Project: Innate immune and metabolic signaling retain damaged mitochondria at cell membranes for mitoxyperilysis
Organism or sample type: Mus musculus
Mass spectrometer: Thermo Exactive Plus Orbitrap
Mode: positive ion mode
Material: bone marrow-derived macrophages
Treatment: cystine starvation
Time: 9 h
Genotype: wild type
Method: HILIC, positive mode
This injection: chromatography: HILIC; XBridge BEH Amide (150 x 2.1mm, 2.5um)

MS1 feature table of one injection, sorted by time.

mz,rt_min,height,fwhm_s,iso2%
270.0846,13.62,1.4e6,30,-
244.1536,13.62,1.1e6,9,-
689.8911,13.62,8.2e5,14,-
501.0529,13.62,7.4e5,49,-
344.0402,13.62,6.5e5,117,-
497.0588,13.62,5.9e5,70,-
669.8960,13.62,5.3e5,12,-
307.0429,13.62,5.2e5,14,-
149.0231,13.62,4.6e5,396,-
819.2845,13.62,4.5e5,14,-
465.3440,13.62,4.4e5,9,-
136.0376,13.62,4.2e5,26,-
328.1371,13.62,4.1e5,30,-
503.0499,13.62,3.7e5,35,-
133.0492,13.62,2.9e5,30,-
178.0529,13.62,2.7e5,83,-
67.0289,13.62,2.7e5,30,-
204.1226,13.62,2.7e5,12,-
226.0739,13.62,2.3e5,7,-
678.9003,13.66,2.6e6,12,-
274.0912,13.66,1.1e6,19,-
292.1016,13.66,9.3e5,17,-
700.8822,13.66,6.9e5,12,-
719.0552,13.66,6.2e5,89,-
680.8855,13.66,3.3e5,14,-
137.0903,13.66,3.1e5,23,-
123.0793,13.66,3.0e5,12,-
191.0481,13.66,2.5e5,16,-
157.1333,13.70,1.4e6,10,-
173.1646,13.70,9.5e5,7,-
146.1174,13.70,2.6e5,26,-
104.1180,13.74,6.3e5,10,-
330.2374,13.74,3.3e5,10,-
495.0617,13.74,2.5e5,28,-
71.0370,13.74,2.3e5,19,-
711.0670,13.78,3.1e6,93,-
715.0611,13.78,2.7e6,110,54
446.0526,13.78,2.1e6,84,-
444.0555,13.78,1.9e6,84,-
393.0493,13.78,1.4e6,89,-
